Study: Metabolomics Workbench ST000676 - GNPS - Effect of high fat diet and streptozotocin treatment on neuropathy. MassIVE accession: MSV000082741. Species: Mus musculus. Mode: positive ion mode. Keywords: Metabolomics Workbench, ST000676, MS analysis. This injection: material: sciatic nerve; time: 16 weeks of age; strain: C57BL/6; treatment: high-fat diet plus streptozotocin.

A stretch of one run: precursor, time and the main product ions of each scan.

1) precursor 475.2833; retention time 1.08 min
[
59.0623; 0.64
60.0632; 0.12
83.0510; 0.04
111.0460; 0.05
119.0837; 0.52
120.0904; 0.25
133.1021; 0.08
135.0822; 0.18
161.1298; 0.30
162.1351; 0.24
163.1238; 0.04
177.1329; 0.04
178.1371; 0.06
230.1132; 0.04
261.1197; 0.11
262.1111; 0.08
262.1247; 0.03
263.1269; 0.16
264.1325; 0.20
282.1397; 0.20
305.1890; 0.05
306.1882; 0.10
317.1086; 0.07
355.2127; 0.07
396.8770; 0.06
414.8612; 0.09
414.9559; 0.26
415.1513; 0.12
416.2204; 0.24
430.2367; 0.12
440.2521; 0.93
457.2827; 0.04
458.2608; 1.00
]

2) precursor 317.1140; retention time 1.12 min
[
59.0662; 0.02
69.0710; 0.01
71.0872; 0.02
81.0726; 0.03
82.0712; 0.02
95.0845; 0.02
96.0924; 0.02
97.1006; 0.02
98.9758; 0.02
109.0975; 0.02
110.1021; 0.02
123.1189; 0.02
134.1018; 0.02
141.1275; 0.04
147.1155; 0.02
155.1408; 0.02
156.1471; 0.03
180.1788; 0.02
212.1745; 0.02
213.2391; 0.01
214.9549; 0.02
236.2430; 0.04
238.8715; 0.03
240.2150; 0.01
245.2225; 0.04
246.2267; 0.08
254.2527; 0.04
256.9631; 0.11
257.2568; 0.02
263.2362; 0.01
264.2403; 0.11
281.2482; 0.12
282.2490; 0.67
299.2596; 0.06
300.2621; 0.43
317.1127; 1.00
]

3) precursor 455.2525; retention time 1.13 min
[
59.0624; 0.40
239.1410; 0.01
283.2800; 0.01
314.2368; 0.04
337.2039; 0.01
395.1242; 0.01
395.1453; 0.03
395.2547; 0.01
455.2531; 1.00
]

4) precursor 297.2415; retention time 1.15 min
[
57.0713; 0.08
59.0608; 0.02
88.0204; 0.04
93.0674; 0.04
95.0843; 0.02
107.0858; 0.03
109.1018; 0.02
116.0513; 0.08
121.0230; 0.03
123.1193; 0.03
131.0845; 0.03
133.0707; 0.07
135.1215; 0.05
149.0235; 1.00
149.0953; 0.03
149.1325; 0.02
150.0264; 0.99
154.1326; 0.02
155.1049; 0.02
179.1438; 0.02
194.9213; 0.02
205.0849; 0.10
205.1086; 0.02
206.0896; 0.26
207.0842; 0.02
219.2137; 0.03
241.0952; 0.03
241.1368; 0.02
243.2146; 0.06
261.2204; 0.09
265.2135; 0.03
279.1840; 0.04
279.2299; 0.39
280.1602; 0.41
280.1837; 0.04
280.2261; 0.02
]

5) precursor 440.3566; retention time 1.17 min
[
71.0859; 0.01
88.1113; 0.01
89.0594; 0.05
119.0847; 0.01
133.0876; 0.05
135.0745; 0.01
177.1082; 0.03
177.1177; 0.02
185.1836; 0.02
198.9838; 0.02
229.2167; 0.04
239.1585; 0.01
273.2395; 0.01
283.1790; 0.14
283.2069; 0.01
289.1538; 0.02
379.3134; 0.02
387.3228; 0.01
405.2957; 0.01
423.2404; 0.04
423.3321; 0.49
440.3530; 1.00
]

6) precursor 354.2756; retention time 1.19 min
[
59.0646; 0.02
74.0975; 0.10
88.1124; 1.00
103.0728; 0.13
119.0863; 0.08
157.0982; 0.09
159.1176; 0.38
175.0727; 0.07
175.1372; 0.10
187.1129; 0.07
191.1072; 0.07
191.1755; 0.07
203.1724; 0.07
245.1861; 0.16
253.1353; 0.56
273.2583; 0.16
319.2733; 0.40
337.1787; 0.27
337.2267; 0.18
337.2630; 0.37
337.2855; 0.41
]

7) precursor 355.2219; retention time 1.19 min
[
57.0775; 0.02
59.0628; 0.11
71.0543; 0.01
88.1126; 0.08
89.1131; 0.04
98.9827; 0.04
101.0970; 0.02
119.0822; 0.11
123.0839; 0.02
123.1144; 0.02
125.1082; 0.01
133.0691; 0.02
137.0623; 0.01
143.0113; 0.01
149.0246; 0.03
160.1195; 0.02
165.0591; 0.01
199.0709; 0.17
205.0809; 0.04
229.1109; 0.03
254.1565; 0.01
255.1370; 0.18
272.1023; 0.02
294.9259; 0.03
295.2538; 0.02
299.1549; 0.13
337.2189; 0.04
337.2759; 0.05
337.3252; 0.02
355.2226; 1.00
]

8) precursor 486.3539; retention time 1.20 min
[
59.0591; 0.01
71.0623; 0.02
72.0645; 0.01
88.1113; 0.38
89.0691; 0.01
100.1156; 0.01
111.0861; 0.01
119.0890; 0.04
199.0746; 0.01
235.0971; 0.01
297.2482; 0.01
299.1615; 0.01
337.1722; 0.01
399.2500; 0.07
401.3071; 0.01
425.8660; 0.03
426.2651; 0.01
427.2127; 0.01
441.2224; 0.04
441.2387; 0.04
451.3896; 0.01
469.1893; 0.02
469.2557; 0.07
469.3688; 0.06
486.3551; 1.00
]

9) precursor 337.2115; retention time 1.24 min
[
59.0618; 1.00
119.0861; 0.02
129.0719; 0.01
133.0647; 0.07
157.1081; 0.02
159.1157; 0.04
187.1103; 0.01
187.1201; 0.02
201.0451; 0.03
214.9507; 0.02
216.9470; 0.04
254.0983; 0.04
277.0021; 0.01
279.0862; 0.01
279.1001; 0.04
281.1412; 0.01
301.1523; 0.01
319.2658; 0.03
319.2902; 0.02
337.2130; 0.95
]

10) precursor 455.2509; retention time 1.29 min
[
59.0625; 0.26
88.1120; 0.01
89.0638; 0.01
119.0847; 0.13
129.0596; 0.01
133.0616; 0.06
228.2264; 0.02
263.1189; 0.02
279.1294; 0.02
283.1716; 0.05
284.1684; 0.03
284.1846; 0.02
284.1947; 0.01
291.1708; 0.01
305.1693; 0.02
334.9060; 0.01
397.2004; 0.02
437.2277; 0.04
438.2317; 0.03
438.3561; 0.04
455.2456; 1.00
]

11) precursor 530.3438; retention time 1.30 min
[
57.0361; 0.01
59.0638; 0.05
88.0841; 0.02
88.1121; 0.63
89.0612; 0.01
91.0525; 0.01
95.0885; 0.02
103.0353; 0.05
119.0827; 0.04
121.1022; 0.01
132.1160; 0.01
132.1355; 0.03
133.0999; 0.05
145.0955; 0.03
157.0486; 0.03
161.1316; 0.02
171.1169; 0.04
187.1478; 0.02
199.1439; 0.01
203.1733; 0.03
203.1843; 0.01
205.1536; 0.02
244.0560; 0.04
249.1109; 0.03
269.2229; 0.07
330.2816; 0.04
387.2976; 0.01
389.2682; 1.00
415.2238; 0.03
470.1604; 0.04
528.6495; 0.01
]

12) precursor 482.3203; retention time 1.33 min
[
86.0961; 0.01
89.0618; 0.01
104.1052; 0.02
104.1119; 0.01
119.0823; 0.04
176.9884; 0.01
184.0710; 0.17
227.1982; 0.04
285.2358; 0.03
299.2617; 0.02
303.2481; 0.01
340.2603; 0.01
341.2583; 0.03
363.2292; 0.01
405.2271; 0.02
422.1964; 0.02
424.3436; 0.04
439.2037; 0.06
441.2809; 0.01
441.3082; 0.01
447.3238; 0.01
464.3029; 0.03
464.3321; 0.07
465.0972; 0.02
465.2512; 0.05
465.2709; 0.05
465.3484; 0.02
465.3621; 0.02
480.7644; 0.01
482.3211; 1.00
]

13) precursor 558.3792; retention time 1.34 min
[
88.1119; 0.17
89.0594; 0.01
104.1051; 0.02
111.0899; 0.02
119.0832; 0.02
143.1212; 0.03
144.1199; 0.02
280.1207; 0.02
301.1496; 0.01
302.1571; 0.03
319.1865; 0.03
415.2208; 0.03
437.1788; 0.01
475.0064; 0.05
475.0393; 0.02
480.9965; 0.02
498.2365; 0.02
499.2211; 0.14
558.3749; 1.00
]

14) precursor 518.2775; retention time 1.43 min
[
86.0998; 0.03
88.0731; 0.03
88.1128; 1.00
103.0887; 0.05
104.1108; 0.03
119.0819; 0.05
146.9815; 0.18
146.9891; 0.10
159.0653; 0.04
279.1282; 0.04
313.2710; 0.30
389.1550; 0.03
415.2050; 0.16
427.2081; 0.14
431.1718; 0.24
458.0758; 0.07
458.3839; 0.03
459.2538; 0.82
473.2490; 0.07
501.2529; 0.14
501.3304; 0.07
]

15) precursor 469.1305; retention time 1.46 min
[
59.0610; 0.02
89.0626; 0.01
116.0450; 0.01
119.0849; 0.01
133.0839; 0.01
180.9788; 0.01
283.1740; 0.03
328.2591; 0.02
349.1664; 0.47
350.1773; 0.02
365.0391; 0.02
367.1766; 0.02
387.2447; 0.01
409.0861; 0.01
409.1065; 0.03
409.1552; 0.03
409.1800; 0.04
409.2322; 0.10
425.1937; 0.03
469.1331; 1.00
]

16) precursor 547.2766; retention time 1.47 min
[
59.0625; 0.07
89.0580; 0.01
117.1018; 0.01
119.0857; 0.05
121.0629; 0.01
133.0660; 0.01
133.0901; 0.02
135.0876; 0.01
177.1122; 0.01
184.0726; 0.05
235.1406; 0.01
254.1466; 0.01
273.2212; 0.01
291.2322; 0.01
292.2315; 0.02
316.1842; 0.01
383.1438; 0.05
403.2294; 0.01
404.2269; 0.03
425.1907; 0.02
427.1692; 0.02
487.1869; 0.02
529.3716; 0.03
530.2883; 0.01
530.3782; 0.15
530.4211; 0.01
545.6588; 0.01
547.2758; 1.00
]

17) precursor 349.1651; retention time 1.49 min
[
59.0626; 0.01
59.0678; 0.01
71.0656; 0.02
71.0870; 0.01
133.0634; 0.01
141.0928; 0.02
163.1571; 0.02
172.1105; 0.01
175.1475; 0.01
195.1152; 0.02
195.1281; 0.02
267.1620; 0.58
267.1971; 0.02
271.1476; 0.02
285.1746; 0.06
285.1916; 0.01
286.8936; 0.05
289.1554; 0.07
289.2088; 0.05
308.1921; 0.11
314.9284; 0.03
314.9418; 0.01
331.9383; 0.02
331.9570; 0.02
349.1652; 1.00
]

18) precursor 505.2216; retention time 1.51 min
[
59.0627; 0.18
90.0610; 0.02
119.0833; 0.01
363.2803; 0.05
364.2858; 0.15
364.3072; 0.05
385.1347; 0.08
425.1485; 0.01
445.1726; 0.03
445.2009; 0.04
488.3669; 0.05
505.2160; 1.00
]

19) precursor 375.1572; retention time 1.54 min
[
59.0643; 0.04
89.1169; 0.02
97.0769; 0.02
102.1257; 0.02
109.0986; 0.02
118.0879; 0.01
133.0659; 0.04
141.0654; 0.07
141.0782; 0.01
142.0759; 0.21
157.0995; 0.33
164.0802; 0.02
173.0561; 0.38
177.1112; 0.01
203.1139; 0.01
225.0854; 0.17
225.1225; 0.05
256.9620; 0.08
274.1749; 0.05
322.2483; 0.02
340.1993; 0.01
357.2557; 0.03
358.3295; 0.03
375.1556; 1.00
]

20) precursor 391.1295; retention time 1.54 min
[
57.0704; 0.02
71.0867; 0.05
113.1337; 0.03
121.0273; 0.03
149.0228; 1.00
167.0349; 0.18
189.0305; 0.01
261.1418; 0.03
271.1472; 0.01
279.1584; 0.09
350.1573; 0.01
350.1749; 0.01
374.2592; 0.02
391.1266; 0.30
]

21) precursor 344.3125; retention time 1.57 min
[
59.0647; 0.03
77.0376; 0.02
88.1149; 0.03
95.0901; 0.02
98.9843; 0.13
119.0857; 0.02
133.0862; 0.01
137.1277; 0.01
152.0613; 0.04
153.0685; 0.04
174.9889; 0.09
215.0253; 0.06
227.2116; 0.02
228.0992; 0.03
229.1039; 0.02
233.0390; 0.07
250.9977; 0.10
251.0131; 0.02
255.2549; 0.02
267.2746; 0.02
284.2952; 0.35
291.2625; 0.04
295.2175; 0.02
295.2347; 0.02
303.1407; 0.07
303.1530; 0.04
309.2297; 0.02
309.2811; 0.15
327.0094; 0.27
327.0797; 1.00
327.1992; 0.10
327.2422; 0.04
327.2634; 0.02
327.2960; 0.12
328.0828; 0.02
344.3131; 0.54
]

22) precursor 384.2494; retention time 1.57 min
[
59.0630; 0.07
88.1137; 0.21
102.1259; 0.02
119.0837; 0.04
120.0879; 0.05
133.0646; 0.16
142.0854; 0.04
151.1464; 0.07
157.1089; 0.03
163.1139; 0.02
171.1143; 0.06
171.1229; 0.04
189.1255; 0.51
217.1140; 0.06
248.2501; 0.07
283.0245; 0.03
283.2276; 0.02
298.9922; 0.02
301.1344; 0.04
301.1515; 0.02
302.1451; 0.39
339.1699; 0.05
339.1892; 0.23
343.1258; 0.07
349.3005; 0.05
349.3151; 0.05
349.3418; 0.14
366.3268; 0.13
367.2439; 0.07
367.2765; 0.21
367.3069; 0.16
384.2534; 1.00
]

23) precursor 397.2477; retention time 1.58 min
[
59.0630; 0.60
105.0708; 0.02
107.0878; 0.01
119.0309; 0.06
119.0817; 0.06
133.0635; 0.12
135.0819; 0.16
149.0928; 0.03
157.1045; 0.03
173.0924; 0.01
207.1010; 0.01
216.9605; 0.02
263.1259; 0.04
271.1465; 0.09
296.1703; 0.01
335.2937; 0.04
379.3142; 0.07
397.2447; 1.00
]

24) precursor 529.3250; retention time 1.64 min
[
59.0627; 0.11
115.0870; 0.01
387.2374; 0.01
388.2764; 0.03
388.3000; 0.07
469.1922; 0.03
469.2457; 0.01
470.2982; 0.06
473.1428; 0.06
511.3006; 0.05
511.3261; 0.01
529.3231; 1.00
]

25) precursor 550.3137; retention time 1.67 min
[
59.0627; 0.01
74.0997; 0.01
88.1131; 0.02
117.0676; 0.01
119.0847; 0.27
133.0647; 0.06
135.0792; 0.03
147.0655; 0.02
149.0215; 0.02
184.0736; 0.01
228.9895; 0.02
235.1534; 0.04
237.1635; 0.20
251.1429; 0.01
253.1573; 0.01
279.1227; 0.07
297.1306; 0.05
309.1317; 0.11
309.1628; 0.03
399.2187; 0.06
413.1912; 0.10
435.1676; 0.05
477.2369; 0.02
492.2284; 0.03
492.3568; 0.01
507.2529; 0.01
509.1238; 0.01
533.2914; 0.92
550.3101; 1.00
]

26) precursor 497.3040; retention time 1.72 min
[
86.0973; 0.04
104.1071; 0.22
105.1102; 0.06
124.9994; 0.05
184.0728; 1.00
185.0760; 0.29
314.2760; 0.06
420.2587; 0.03
479.3311; 0.57
495.7599; 0.05
]

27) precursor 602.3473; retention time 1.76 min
[
111.0955; 0.01
119.0866; 0.08
133.0595; 0.01
146.9839; 0.01
171.0464; 0.01
199.1142; 0.01
253.1242; 0.01
269.1282; 0.01
271.1361; 0.01
277.1599; 0.01
289.1449; 0.02
324.2182; 0.04
403.1932; 0.01
405.2093; 0.01
421.2059; 0.08
423.2238; 0.02
466.1860; 0.02
466.2248; 0.01
468.2093; 0.01
485.2614; 0.03
485.2878; 0.01
503.2382; 0.02
540.2322; 0.05
541.2120; 0.02
542.2537; 0.01
542.3263; 0.01
544.3362; 0.15
557.2921; 0.24
557.3306; 0.01
585.4634; 0.01
600.4288; 0.01
602.3495; 1.00
]

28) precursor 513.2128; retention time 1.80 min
[
187.0141; 0.01
250.9839; 0.09
327.1956; 0.01
328.1987; 0.01
393.1767; 0.02
457.1507; 1.00
496.3950; 0.01
513.2124; 0.57
]

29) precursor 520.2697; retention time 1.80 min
[
59.0629; 0.08
101.0618; 0.04
105.0679; 0.10
119.0515; 0.09
119.0879; 0.20
133.0692; 0.05
179.9771; 0.05
184.0707; 0.22
184.0855; 0.04
192.9556; 0.06
221.1387; 0.06
249.1193; 0.18
339.2852; 0.13
383.1502; 0.04
383.1772; 0.08
383.1930; 0.16
433.1499; 0.13
443.2669; 0.06
457.2086; 0.35
458.1994; 0.09
459.1986; 0.13
460.2450; 0.24
461.2476; 0.07
461.2647; 0.33
462.2916; 0.07
475.1926; 0.07
475.2184; 0.13
477.2036; 0.04
477.2215; 0.10
485.2726; 0.07
489.7695; 0.07
503.2290; 0.49
503.2530; 0.32
503.2962; 0.18
503.3325; 0.11
520.2656; 1.00
]

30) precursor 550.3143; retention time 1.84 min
[
59.0621; 0.40
60.0649; 0.04
86.0973; 0.02
119.0851; 0.10
125.0038; 0.04
183.0404; 0.04
184.0731; 1.00
228.9992; 0.05
237.1647; 0.09
286.1052; 0.03
413.1911; 0.03
435.1652; 0.11
435.1865; 0.07
436.1630; 0.04
436.1767; 0.02
491.2296; 0.10
492.2248; 0.05
533.2949; 0.32
548.6012; 0.03
]

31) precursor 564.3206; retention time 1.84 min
[
74.0960; 0.03
88.1129; 0.08
100.1146; 0.03
119.0786; 0.01
119.0889; 0.04
133.0673; 0.03
147.0501; 0.02
184.0713; 0.04
223.0988; 0.01
225.0986; 0.01
229.0038; 0.02
235.1454; 0.01
279.1250; 0.02
286.1792; 0.01
331.1425; 0.04
365.1940; 0.02
397.1981; 0.01
413.2030; 0.08
435.1727; 0.08
465.2125; 0.01
491.2402; 0.05
519.2589; 0.02
547.2335; 0.02
547.2708; 0.20
547.3410; 0.01
564.3198; 1.00
]

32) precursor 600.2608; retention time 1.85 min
[
59.0632; 0.02
89.0588; 0.05
133.0833; 0.03
177.1145; 0.01
184.0788; 0.05
243.9638; 0.03
279.1530; 0.01
415.2597; 0.12
415.2867; 0.03
457.1396; 0.03
466.1852; 0.03
466.2080; 0.10
502.2785; 0.04
502.2880; 0.02
518.3185; 0.04
527.2851; 0.02
539.2081; 1.00
540.2351; 0.12
540.3057; 0.02
583.3519; 0.03
600.2608; 0.62
]

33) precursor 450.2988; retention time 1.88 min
[
59.0624; 0.03
85.0317; 0.04
88.1113; 0.12
95.0880; 0.01
113.0567; 0.01
149.1338; 0.01
172.0490; 0.01
173.0260; 0.01
225.1795; 0.01
278.2824; 0.12
278.2960; 0.04
296.2803; 0.02
296.2975; 0.14
372.2831; 0.02
376.2519; 0.09
391.2622; 0.05
432.2747; 0.08
432.2946; 0.05
433.1513; 0.09
433.1719; 0.01
433.3291; 0.02
450.3009; 1.00
]

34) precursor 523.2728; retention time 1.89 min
[
59.0631; 0.15
86.0973; 0.03
104.1068; 0.21
105.1122; 0.05
125.0001; 0.04
184.0728; 1.00
185.0763; 0.23
340.2918; 0.05
446.2739; 0.03
505.3461; 0.54
521.6976; 0.03
523.2663; 0.77
]

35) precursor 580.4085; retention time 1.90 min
[
88.1136; 0.01
104.1080; 0.01
184.0724; 0.07
301.1408; 0.13
302.1455; 0.14
457.2029; 0.02
459.2104; 0.02
504.3471; 0.05
518.2576; 0.01
520.2527; 0.01
520.2888; 0.01
520.7065; 0.01
522.3541; 1.00
537.2454; 0.01
580.4030; 0.18
]

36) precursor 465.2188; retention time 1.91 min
[
119.0867; 0.06
131.0838; 0.05
143.0862; 0.02
145.1062; 0.03
149.0484; 0.05
165.0392; 0.05
167.0551; 0.02
167.0655; 0.02
181.0918; 0.02
186.9899; 0.02
193.0988; 0.01
194.1063; 0.02
195.1149; 0.01
197.0700; 0.09
205.0954; 0.03
220.1205; 0.27
223.0570; 0.01
223.1484; 0.12
225.0669; 0.04
235.1472; 1.00
237.1621; 0.27
249.1628; 0.02
259.0009; 0.02
259.0190; 0.04
281.1014; 0.04
281.1175; 0.04
299.1158; 0.06
301.1369; 0.02
301.1480; 0.02
313.1319; 0.14
325.2221; 0.02
331.1449; 0.59
405.1663; 0.01
405.2202; 0.04
409.1083; 0.02
465.2133; 0.30
]

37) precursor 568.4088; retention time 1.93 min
[
184.0722; 0.18
492.3412; 0.04
510.3531; 1.00
568.4026; 0.16
]

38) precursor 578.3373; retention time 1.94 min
[
88.1123; 0.22
119.0880; 0.01
133.0612; 0.01
229.0004; 0.01
282.2773; 0.06
300.2885; 0.06
393.0863; 0.01
435.1673; 0.09
449.1407; 0.01
457.2000; 0.29
475.2141; 0.01
491.2232; 0.03
517.1478; 0.02
517.2205; 0.01
518.2518; 0.29
519.2433; 0.01
522.2547; 0.01
533.2809; 0.01
533.2980; 0.01
561.2755; 0.01
578.3342; 1.00
]

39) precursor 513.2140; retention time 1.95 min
[
184.0730; 0.01
393.1821; 0.01
457.1509; 1.00
513.2123; 0.47
]

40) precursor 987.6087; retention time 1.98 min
[
339.2865; 0.04
367.2820; 0.12
441.1928; 0.01
457.1630; 0.01
462.2940; 0.04
480.3096; 0.25
497.2329; 0.01
508.3029; 0.15
510.3520; 0.01
532.3435; 0.03
533.3478; 0.01
927.4579; 0.01
927.5577; 0.01
987.6038; 1.00
]
